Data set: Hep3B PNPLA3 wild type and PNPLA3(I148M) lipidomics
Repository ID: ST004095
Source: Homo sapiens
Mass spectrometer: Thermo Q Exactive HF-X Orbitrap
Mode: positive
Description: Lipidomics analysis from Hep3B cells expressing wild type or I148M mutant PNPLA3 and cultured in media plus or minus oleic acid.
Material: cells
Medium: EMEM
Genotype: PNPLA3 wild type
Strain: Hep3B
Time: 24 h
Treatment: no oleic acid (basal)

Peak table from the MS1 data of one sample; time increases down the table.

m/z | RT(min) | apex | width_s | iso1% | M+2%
1685.5104 | 21.57 | 3.5e6 | 5 | 132 | 67
876.8010 | 21.57 | 2.4e6 | 4 | - | -
850.7841 | 21.57 | 1.7e6 | 21 | - | -
1899.7185 | 21.57 | 8.1e5 | 4 | 131 | -
822.7561 | 21.57 | 7.4e5 | 6 | - | -
233.2263 | 21.57 | 6.6e5 | 6 | - | -
218.2113 | 21.57 | 6.5e5 | 21 | - | -
967.6162 | 21.57 | 6.0e5 | 6 | - | -
330.2636 | 21.57 | 5.9e5 | 12 | - | -
953.7925 | 21.58 | 6.8e6 | 6 | 71 | 22
988.8877 | 21.58 | 6.5e6 | 6 | 65 | 29
659.5967 | 21.58 | 5.9e6 | 6 | 52 | 21
1873.7097 | 21.58 | 3.8e6 | 4 | 113 | 81
1497.3122 | 21.58 | 3.6e6 | 4 | 101 | 59
974.9103 | 21.58 | 2.0e6 | 6 | 93 | -
1355.2318 | 21.58 | 1.3e6 | 8 | 97 | -
915.8403 | 21.58 | 1.2e6 | 7 | - | -
233.4624 | 21.58 | 7.3e5 | 4 | - | -
1079.9464 | 21.58 | 6.3e5 | 13 | - | -
672.5253 | 21.58 | 6.2e5 | 18 | - | -
683.6077 | 21.59 | 4.2e6 | 56 | - | -
699.6025 | 21.59 | 2.9e6 | 28 | - | -
631.5650 | 21.59 | 2.9e6 | 7 | 60 | -
941.2530 | 21.59 | 2.7e6 | 5 | 69 | -
924.5854 | 21.59 | 2.5e6 | 6 | - | -
1633.4794 | 21.59 | 1.8e6 | 5 | 106 | 78
925.5768 | 21.59 | 1.7e6 | 6 | - | -
584.4724 | 21.59 | 1.3e6 | 26 | - | -
512.4156 | 21.59 | 1.1e6 | 41 | - | -
233.2113 | 21.59 | 1.1e6 | 7 | - | -
663.6394 | 21.59 | 1.0e6 | 24 | - | -
549.4871 | 21.59 | 9.9e5 | 6 | - | -
760.6719 | 21.59 | 9.8e5 | 20 | - | -
1001.9130 | 21.59 | 9.3e5 | 10 | - | -
1826.6333 | 21.61 | 1.6e6 | 4 | 85 | -
352.2455 | 21.61 | 8.9e5 | 24 | - | -
233.2181 | 21.61 | 8.5e5 | 6 | - | -
204.0977 | 21.61 | 7.3e5 | 26 | - | -
603.5343 | 21.62 | 1.6e6 | 9 | - | -
701.5829 | 21.62 | 9.7e5 | 4 | - | -
394.3524 | 21.62 | 9.3e5 | 44 | - | -
226.9648 | 21.62 | 8.0e5 | 5 | - | -
686.6577 | 21.62 | 7.5e5 | 12 | - | -
1852.6509 | 21.62 | 7.4e5 | 5 | - | -
202.5166 | 21.62 | 6.5e5 | 4 | - | -
956.8633 | 21.64 | 6.0e6 | 4 | 73 | -
666.6003 | 21.64 | 2.2e6 | 17 | - | -
226.7075 | 21.64 | 1.4e6 | 6 | - | -
747.6609 | 21.64 | 1.1e6 | 13 | - | -
226.9583 | 21.64 | 9.5e5 | 5 | - | -
279.0930 | 21.64 | 6.2e5 | 14 | - | -
577.5184 | 21.65 | 6.0e6 | 5 | 45 | -
914.8861 | 21.65 | 3.9e6 | 5 | - | -
898.9146 | 21.65 | 3.8e6 | 5 | - | -
899.9053 | 21.65 | 2.4e6 | 5 | 44 | -
915.9019 | 21.65 | 2.3e6 | 5 | - | -
214.4234 | 21.65 | 2.2e6 | 26 | - | -
1800.6145 | 21.65 | 2.1e6 | 4 | 128 | -
1018.9745 | 21.65 | 1.4e6 | 4 | - | -
226.7142 | 21.65 | 1.1e6 | 5 | - | -
949.8973 | 21.67 | 2.1e6 | 6 | - | -
211.1326 | 21.67 | 6.9e5 | 19 | - | -
408.3681 | 21.67 | 6.5e5 | 26 | - | -
936.8557 | 21.68 | 6.8e6 | 3 | 78 | 23
873.2377 | 21.68 | 2.0e6 | 4 | - | -
888.5262 | 21.68 | 2.0e6 | 4 | - | -
923.8803 | 21.68 | 1.6e6 | 4 | - | -
1022.9079 | 21.68 | 8.5e5 | 4 | - | -
220.2099 | 21.68 | 8.1e5 | 4 | - | -
1010.9097 | 21.70 | 6.3e6 | 5 | 74 | 33
901.7622 | 21.70 | 6.0e6 | 4 | 63 | 28
551.5029 | 21.70 | 4.3e6 | 4 | - | -
1565.4963 | 21.70 | 2.1e6 | 3 | - | -
220.2038 | 21.70 | 1.0e6 | 4 | - | -
1338.2686 | 21.71 | 3.4e6 | 4 | 110 | -
1353.2974 | 21.71 | 2.3e6 | 8 | - | -
758.6801 | 21.71 | 2.0e6 | 6 | - | -
1302.2701 | 21.71 | 1.9e6 | 4 | - | -
759.6729 | 21.71 | 1.8e6 | 117 | 52 | -
1531.4332 | 21.71 | 1.5e6 | 4 | - | -
663.6078 | 21.71 | 1.5e6 | 6 | - | -
381.3511 | 21.71 | 8.7e5 | 4 | - | -
256.2631 | 21.71 | 6.1e5 | 8 | - | -
383.3667 | 21.73 | 2.4e6 | 4 | - | -
680.6339 | 21.73 | 1.9e6 | 5 | - | -
1957.9074 | 21.73 | 1.7e6 | 4 | - | -
674.6707 | 21.74 | 5.5e6 | 5 | - | -
746.6564 | 21.74 | 3.8e6 | 14 | - | -
1317.2993 | 21.74 | 3.1e6 | 4 | - | -
664.4569 | 21.74 | 2.0e6 | 49 | - | -
205.1949 | 21.74 | 1.7e6 | 7 | - | -
1331.2305 | 21.74 | 1.5e6 | 7 | 107 | -
221.2261 | 21.74 | 1.5e6 | 7 | - | -
369.3082 | 21.74 | 1.4e6 | 5 | - | -
220.4317 | 21.74 | 1.3e6 | 4 | - | -
658.6507 | 21.74 | 1.1e6 | 6 | - | -
600.4676 | 21.74 | 1.0e6 | 28 | - | -
229.1950 | 21.76 | 6.4e6 | 6 | - | -
1309.2503 | 21.76 | 6.3e6 | 4 | 118 | 52
371.4345 | 21.76 | 4.2e6 | 6 | - | -
203.1793 | 21.76 | 4.1e6 | 7 | 17 | -
201.1636 | 21.76 | 3.5e6 | 7 | - | -
220.5431 | 21.76 | 1.3e6 | 4 | - | -
233.2262 | 21.77 | 6.0e6 | 5 | 13 | -
215.1793 | 21.77 | 6.0e6 | 7 | 26 | -
273.2574 | 21.77 | 5.7e6 | 7 | 18 | -
219.2106 | 21.77 | 4.9e6 | 5 | - | -
247.2417 | 21.77 | 4.7e6 | 7 | 27 | -
217.1949 | 21.77 | 3.6e6 | 6 | - | -
261.2574 | 21.77 | 3.6e6 | 5 | - | -
313.2885 | 21.77 | 3.4e6 | 6 | 21 | -
1975.8769 | 21.77 | 2.8e6 | 4 | - | -
245.2261 | 21.77 | 2.6e6 | 5 | - | -
327.3041 | 21.77 | 2.3e6 | 4 | - | -
299.2729 | 21.77 | 2.1e6 | 5 | - | -
285.2572 | 21.77 | 2.1e6 | 5 | - | -
651.6069 | 21.77 | 1.9e6 | 5 | - | -
255.2104 | 21.77 | 1.9e6 | 7 | - | -
219.7603 | 21.77 | 1.8e6 | 4 | - | -
235.2418 | 21.77 | 1.6e6 | 7 | - | -
1354.3007 | 21.77 | 1.6e6 | 6 | - | -
219.8719 | 21.77 | 1.5e6 | 4 | - | -
219.6489 | 21.77 | 1.4e6 | 4 | 66 | -
241.1948 | 21.77 | 1.3e6 | 4 | - | -
218.8724 | 21.77 | 8.6e5 | 4 | - | -
367.2854 | 21.79 | 3.9e6 | 6 | - | -
1352.2939 | 21.79 | 2.3e6 | 9 | - | -
218.9777 | 21.79 | 2.0e6 | 4 | - | -
673.5881 | 21.79 | 2.0e6 | 5 | 64 | -
218.8663 | 21.79 | 1.6e6 | 4 | 52 | -
207.2105 | 21.79 | 1.3e6 | 6 | - | -
368.2801 | 21.79 | 1.2e6 | 7 | - | -
271.2416 | 21.79 | 1.2e6 | 5 | - | -
1306.3281 | 21.79 | 1.0e6 | 4 | - | -
663.6401 | 21.79 | 9.3e5 | 10 | - | -
628.4993 | 21.79 | 7.8e5 | 194 | - | -
214.4211 | 21.80 | 1.5e6 | 6 | - | -
219.0893 | 21.80 | 1.5e6 | 4 | - | -
230.1982 | 21.80 | 1.0e6 | 6 | - | -
951.8354 | 21.80 | 7.0e5 | 4 | - | -
672.5253 | 21.80 | 6.2e5 | 69 | - | -
1324.1804 | 21.82 | 2.6e6 | 4 | 106 | -
1034.9105 | 21.82 | 1.6e6 | 9 | 78 | -
381.3514 | 21.82 | 5.2e5 | 4 | - | -
998.9101 | 21.83 | 2.4e6 | 4 | 78 | -
1950.8784 | 21.83 | 1.9e6 | 4 | 144 | -
1062.9426 | 21.83 | 1.8e6 | 4 | 66 | -
680.4800 | 21.83 | 1.8e6 | 48 | - | -
420.3183 | 21.83 | 1.2e6 | 17 | - | -
1300.2617 | 21.84 | 6.1e6 | 4 | 101 | 45
1276.1902 | 21.84 | 2.4e6 | 4 | - | -
1333.2462 | 21.84 | 1.2e6 | 4 | 114 | 42
925.8184 | 21.84 | 1.1e6 | 7 | 71 | -
663.4533 | 21.86 | 3.8e6 | 49 | - | -
1925.8613 | 21.86 | 2.5e6 | 4 | 82 | -
1037.9292 | 21.86 | 2.2e6 | 14 | - | -
1027.9118 | 21.86 | 1.4e6 | 19 | - | -
369.4122 | 21.86 | 1.0e6 | 8 | - | -
213.1968 | 21.86 | 8.5e5 | 4 | - | -
743.6408 | 21.86 | 5.6e5 | 8 | - | -
1897.7434 | 21.87 | 6.3e6 | 5 | 69 | 25
210.3060 | 21.87 | 4.3e6 | 4 | - | -
210.4175 | 21.87 | 3.2e6 | 4 | - | -
993.9358 | 21.87 | 2.7e6 | 4 | 86 | 33
864.8382 | 21.87 | 1.7e6 | 8 | 54 | -
386.3774 | 21.87 | 1.6e6 | 4 | - | -
737.6954 | 21.87 | 1.2e6 | 6 | 68 | 60
367.3357 | 21.87 | 6.3e5 | 12 | - | -
1024.9277 | 21.87 | 6.0e5 | 7 | - | -
384.3472 | 21.87 | 5.9e5 | 13 | - | -
739.5730 | 21.87 | 5.9e5 | 20 | - | -
962.8509 | 21.87 | 5.2e5 | 4 | - | -
1931.8194 | 21.89 | 3.6e6 | 5 | 131 | 102
210.1945 | 21.89 | 3.0e6 | 4 | 55 | -
729.6592 | 21.89 | 2.4e6 | 200 | 52 | 18
210.3124 | 21.89 | 2.0e6 | 4 | - | -
301.2887 | 21.89 | 1.5e6 | 8 | 23 | -
210.2009 | 21.89 | 1.3e6 | 4 | - | -
210.4238 | 21.89 | 1.3e6 | 4 | - | -
1005.8573 | 21.89 | 1.2e6 | 22 | 66 | -
625.5915 | 21.89 | 6.3e5 | 5 | - | -
684.6591 | 21.89 | 5.5e5 | 5 | - | -
686.6543 | 21.89 | 5.4e5 | 48 | - | -
645.4974 | 21.89 | 5.1e5 | 10 | - | -
1272.1547 | 21.90 | 4.4e6 | 5 | 82 | 36
723.5111 | 21.90 | 1.3e6 | 17 | - | -
1995.8552 | 21.90 | 1.3e6 | 4 | 119 | 89
1290.2106 | 21.90 | 8.6e5 | 4 | 120 | -
879.8185 | 21.90 | 8.1e5 | 8 | - | -
851.7888 | 21.90 | 6.8e5 | 17 | - | -
688.5201 | 21.90 | 6.4e5 | 14 | - | -
1036.9253 | 21.92 | 3.6e6 | 10 | - | -
1008.8948 | 21.92 | 2.9e6 | 4 | 68 | -
751.6360 | 21.92 | 2.2e6 | 4 | 60 | -
1906.8044 | 21.92 | 1.7e6 | 4 | 58 | -
658.5099 | 21.92 | 1.5e6 | 202 | - | -
681.4831 | 21.92 | 8.6e5 | 18 | - | -
767.6092 | 21.92 | 6.8e5 | 4 | - | -
904.8303 | 21.92 | 5.8e5 | 14 | - | -
848.7695 | 21.92 | 5.8e5 | 18 | - | -
902.8167 | 21.92 | 5.6e5 | 24 | - | -
1281.2180 | 21.93 | 1.9e6 | 5 | 105 | 48
1397.2814 | 21.93 | 1.1e6 | 6 | 105 | -
838.8213 | 21.93 | 1.1e6 | 4 | - | -
603.5351 | 21.93 | 1.1e6 | 4 | - | -
760.5833 | 21.93 | 9.9e5 | 193 | - | -
713.6550 | 21.93 | 7.9e5 | 191 | - | -
403.2324 | 21.93 | 6.6e5 | 16 | - | -
408.3683 | 21.93 | 5.9e5 | 190 | - | -
991.8653 | 21.95 | 6.4e6 | 5 | 86 | 26
1010.9101 | 21.95 | 5.8e6 | 10 | 72 | -
1007.8399 | 21.95 | 1.9e6 | 5 | 83 | -
1042.9344 | 21.95 | 1.7e6 | 6 | 93 | -
570.4574 | 21.95 | 1.6e6 | 226 | - | -
725.6085 | 21.95 | 1.0e6 | 25 | - | -
371.3154 | 21.95 | 7.1e5 | 16 | - | -
424.3631 | 21.95 | 6.1e5 | 34 | - | -
667.6620 | 21.95 | 6.1e5 | 23 | - | -
1016.9190 | 21.96 | 6.0e6 | 4 | 64 | 24
687.6295 | 21.96 | 5.8e6 | 7 | 53 | 15
1014.9311 | 21.96 | 4.6e6 | 11 | 39 | -
1929.7711 | 21.96 | 1.7e6 | 4 | 132 | -
961.8058 | 21.96 | 1.2e6 | 6 | - | -
746.5628 | 21.96 | 7.4e5 | 84 | - | -
637.6239 | 21.96 | 5.9e5 | 191 | - | -
716.6301 | 21.96 | 5.8e5 | 10 | - | -
240.4702 | 21.96 | 5.0e5 | 5 | - | -
981.8235 | 21.98 | 5.1e6 | 5 | 72 | 19
577.5186 | 21.98 | 4.0e6 | 5 | 48 | -
1903.7592 | 21.98 | 3.8e6 | 4 | 115 | 94
952.2517 | 21.98 | 1.9e6 | 6 | - | -
969.6604 | 21.98 | 1.8e6 | 6 | 74 | -
953.2420 | 21.98 | 1.4e6 | 4 | - | -
1003.9432 | 21.98 | 1.2e6 | 6 | - | -
659.5987 | 21.98 | 8.9e5 | 14 | - | -
240.2190 | 21.98 | 7.2e5 | 5 | - | -
240.2261 | 21.98 | 6.4e5 | 6 | - | -
481.4432 | 21.98 | 6.0e5 | 14 | - | -
400.3207 | 21.98 | 5.4e5 | 83 | - | -
228.1957 | 21.98 | 5.3e5 | 16 | - | -
240.4769 | 21.98 | 5.0e5 | 5 | - | -
661.6126 | 21.99 | 6.4e6 | 6 | 50 | -
1877.7429 | 21.99 | 2.5e6 | 4 | 120 | 87
1310.2524 | 21.99 | 2.2e6 | 5 | 50 | -
551.5034 | 21.99 | 2.2e6 | 5 | 43 | -
1599.4956 | 21.99 | 1.4e6 | 5 | 129 | 79
371.3681 | 21.99 | 1.3e6 | 4 | - | -
556.4417 | 21.99 | 8.7e5 | 191 | - | -
512.3008 | 21.99 | 8.1e5 | 186 | - | -
639.5822 | 21.99 | 7.2e5 | 178 | - | -
681.5950 | 21.99 | 6.3e5 | 69 | - | -
246.2426 | 21.99 | 5.8e5 | 71 | - | -
420.3323 | 21.99 | 5.6e5 | 7 | - | -
1295.2342 | 22.01 | 4.7e6 | 4 | 95 | 51
313.3211 | 22.01 | 1.8e6 | 233 | - | -
1335.2652 | 22.01 | 1.2e6 | 6 | 101 | -
656.6335 | 22.01 | 1.1e6 | 4 | - | -
1959.8496 | 22.01 | 1.0e6 | 4 | 151 | -
1573.4791 | 22.01 | 9.3e5 | 5 | 133 | 72
1304.2241 | 22.01 | 6.5e5 | 4 | - | -
290.2688 | 22.01 | 6.0e5 | 186 | - | -
1625.5129 | 22.01 | 6.0e5 | 9 | 153 | 83
1326.2027 | 22.01 | 5.8e5 | 4 | - | -
1278.2083 | 22.01 | 5.6e5 | 7 | - | -
571.4607 | 22.01 | 5.4e5 | 43 | - | -
824.7691 | 22.01 | 4.9e5 | 39 | - | -
1321.2498 | 22.02 | 6.2e6 | 4 | 101 | 48
955.8085 | 22.02 | 3.4e6 | 9 | 75 | 31
990.9044 | 22.02 | 3.1e6 | 8 | 70 | 25
1347.2664 | 22.02 | 2.7e6 | 5 | 126 | 48
1851.7257 | 22.02 | 1.4e6 | 6 | 133 | 89
943.2929 | 22.02 | 1.2e6 | 4 | - | -
926.5786 | 22.02 | 1.2e6 | 4 | - | -
633.5819 | 22.02 | 1.0e6 | 6 | - | -
537.5353 | 22.02 | 9.5e5 | 198 | - | -
927.5687 | 22.02 | 8.5e5 | 4 | - | -
944.3077 | 22.02 | 8.3e5 | 4 | - | -
285.2423 | 22.02 | 8.3e5 | 135 | - | -
732.5497 | 22.02 | 7.0e5 | 194 | - | -
659.5130 | 22.02 | 6.0e5 | 12 | - | -
233.7156 | 22.02 | 4.9e5 | 7 | - | -
985.8887 | 22.04 | 4.4e6 | 8 | - | -
1438.3152 | 22.04 | 2.6e6 | 4 | 52 | -
1437.3116 | 22.04 | 1.7e6 | 4 | - | -
1411.2962 | 22.04 | 1.6e6 | 4 | 101 | 48
777.6524 | 22.04 | 1.4e6 | 7 | 64 | -
1689.5420 | 22.04 | 1.1e6 | 8 | 118 | 88
383.3306 | 22.04 | 9.6e5 | 6 | - | -
1063.9453 | 22.04 | 9.3e5 | 7 | - | -
605.5495 | 22.05 | 9.4e5 | 10 | - | -
935.9715 | 22.05 | 8.8e5 | 5 | - | -
727.6692 | 22.05 | 5.1e5 | 11 | - | -
743.6404 | 22.05 | 5.1e5 | 52 | - | -
674.6192 | 22.05 | 4.9e5 | 185 | - | -
1715.5581 | 22.07 | 8.2e5 | 11 | 155 | -
803.6677 | 22.07 | 7.8e5 | 5 | 66 | -
825.7253 | 22.07 | 5.7e5 | 4 | - | -
1050.9437 | 22.07 | 5.7e5 | 8 | 67 | -
760.6945 | 22.07 | 5.4e5 | 12 | - | -
876.8006 | 22.08 | 1.4e6 | 31 | - | -
635.5971 | 22.09 | 3.8e6 | 6 | 32 | -
964.8912 | 22.09 | 3.1e6 | 4 | 49 | 30
607.5657 | 22.09 | 1.8e6 | 6 | 45 | -
579.5344 | 22.09 | 1.7e6 | 5 | 31 | -
1825.7110 | 22.09 | 9.3e5 | 4 | 160 | 85
549.4864 | 22.09 | 8.3e5 | 7 | 48 | -
734.6799 | 22.09 | 7.9e5 | 5 | 51 | -
761.6980 | 22.09 | 5.1e5 | 7 | - | -
690.6471 | 22.09 | 4.9e5 | 6 | - | -
1038.9406 | 22.11 | 2.5e6 | 12 | 81 | -
929.7925 | 22.11 | 2.4e6 | 4 | 51 | 27
1283.2335 | 22.11 | 6.5e5 | 4 | 107 | -
890.8537 | 22.11 | 6.3e5 | 5 | 62 | -
900.9082 | 22.11 | 5.4e5 | 4 | - | -
666.6016 | 22.12 | 1.9e6 | 185 | - | -
663.6366 | 22.12 | 1.2e6 | 14 | 50 | -
1005.8808 | 22.12 | 1.1e6 | 5 | 49 | -
1024.9271 | 22.12 | 6.8e5 | 13 | - | -
1295.2345 | 22.14 | 3.7e6 | 4 | 110 | 50
656.6337 | 22.14 | 1.0e6 | 4 | - | -
1934.8364 | 22.14 | 1.0e6 | 4 | - | -
1027.9414 | 22.14 | 9.6e5 | 6 | - | -
352.2456 | 22.14 | 7.4e5 | 189 | - | -
1548.4670 | 22.14 | 6.0e5 | 6 | - | -
523.4719 | 22.14 | 5.2e5 | 10 | - | -
979.8660 | 22.15 | 3.5e6 | 5 | 68 | 25
995.8403 | 22.15 | 1.1e6 | 5 | 60 | 30
1030.9354 | 22.17 | 1.3e6 | 5 | 76 | 26
1361.2817 | 22.17 | 1.0e6 | 4 | 98 | 63
1004.9238 | 22.18 | 9.0e5 | 6 | 71 | -
852.7989 | 22.18 | 5.9e5 | 18 | - | -
953.8506 | 22.20 | 2.2e6 | 6 | 73 | 22
1026.9415 | 22.20 | 1.0e6 | 10 | - | -
675.6276 | 22.20 | 8.6e5 | 7 | 45 | -
969.8961 | 22.20 | 6.9e5 | 13 | - | -
970.8287 | 22.20 | 5.7e5 | 5 | - | -
1090.9734 | 22.21 | 9.8e5 | 6 | 83 | 40
918.8842 | 22.23 | 1.2e6 | 14 | - | -
1064.9570 | 22.24 | 2.5e6 | 9 | 62 | -
282.2790 | 22.24 | 1.2e6 | 187 | - | -
942.8851 | 22.24 | 8.0e5 | 5 | 69 | -
1349.2813 | 22.26 | 3.6e6 | 5 | 93 | 56
419.3153 | 22.26 | 3.2e6 | 74 | - | -
338.3415 | 22.26 | 1.3e6 | 203 | - | -
752.6913 | 22.26 | 1.1e6 | 5 | 46 | -
1005.8577 | 22.26 | 9.8e5 | 8 | - | -
259.2419 | 22.26 | 9.4e5 | 5 | - | -
679.6356 | 22.26 | 9.0e5 | 8 | - | -
256.2634 | 22.26 | 8.9e5 | 155 | - | -
215.1794 | 22.26 | 7.5e5 | 5 | - | -
229.1949 | 22.26 | 6.3e5 | 5 | - | -
615.4872 | 22.26 | 5.5e5 | 191 | - | -
367.2852 | 22.26 | 5.4e5 | 4 | - | -
1380.2474 | 22.27 | 3.2e6 | 5 | 111 | 50
1047.9829 | 22.27 | 2.7e6 | 5 | 83 | 36
723.6786 | 22.27 | 1.8e6 | 7 | 48 | -
243.2109 | 22.27 | 1.4e6 | 5 | - | -
1358.2692 | 22.27 | 1.4e6 | 5 | 94 | 60
313.1431 | 22.27 | 1.2e6 | 79 | 29 | -
247.2418 | 22.27 | 8.0e5 | 4 | - | -
203.1794 | 22.27 | 6.3e5 | 5 | - | -
261.2574 | 22.27 | 4.9e5 | 4 | - | -
892.8688 | 22.29 | 6.1e6 | 6 | 58 | 20
1401.3126 | 22.29 | 2.3e6 | 6 | 122 | 69
619.6020 | 22.29 | 1.4e6 | 6 | 39 | -
919.8873 | 22.29 | 9.2e5 | 14 | 34 | -
722.6810 | 22.30 | 2.2e6 | 6 | - | -
668.6167 | 22.30 | 1.6e6 | 186 | - | -
1693.5728 | 22.30 | 7.5e5 | 4 | 92 | -
680.6392 | 22.30 | 5.3e5 | 8 | - | -
748.6963 | 22.32 | 5.0e6 | 5 | 59 | 19
1019.8962 | 22.32 | 3.8e6 | 5 | 67 | 25
1041.9575 | 22.32 | 2.8e6 | 7 | 77 | 32
1036.9266 | 22.32 | 1.5e6 | 4 | 64 | -
1035.8723 | 22.32 | 1.1e6 | 4 | 59 | -
1070.9688 | 22.32 | 1.1e6 | 5 | 77 | 34
1667.5600 | 22.32 | 8.0e5 | 4 | 111 | 78
927.8344 | 22.32 | 6.2e5 | 4 | - | -
605.5494 | 22.32 | 5.0e5 | 6 | - | -
866.8529 | 22.33 | 2.5e6 | 5 | 58 | 19
715.6605 | 22.33 | 1.8e6 | 6 | 45 | -
593.5872 | 22.33 | 1.3e6 | 6 | 38 | -
979.9074 | 22.33 | 9.5e5 | 4 | - | -
998.0757 | 22.33 | 8.6e5 | 8 | 75 | -
980.8936 | 22.33 | 5.0e5 | 4 | - | -
1044.9522 | 22.35 | 3.3e6 | 4 | 82 | 31
1038.9405 | 22.35 | 3.1e6 | 7 | 74 | -
1009.8555 | 22.35 | 3.0e6 | 5 | 64 | 33
1040.9549 | 22.35 | 2.4e6 | 10 | - | -
1959.8226 | 22.35 | 9.5e5 | 4 | 173 | -
1031.9770 | 22.35 | 6.6e5 | 5 | - | -
1746.6103 | 22.35 | 6.5e5 | 5 | - | -
747.6618 | 22.36 | 1.1e6 | 181 | - | -
779.6678 | 22.36 | 9.0e5 | 4 | 54 | -
214.4220 | 22.36 | 8.6e5 | 9 | - | -
1641.5423 | 22.38 | 1.5e6 | 6 | 83 | 61
661.6127 | 22.38 | 6.9e5 | 6 | 44 | -
1427.3278 | 22.39 | 2.8e6 | 4 | 118 | 79
725.6874 | 22.39 | 2.1e6 | 88 | - | -
1615.5272 | 22.39 | 1.6e6 | 8 | - | -
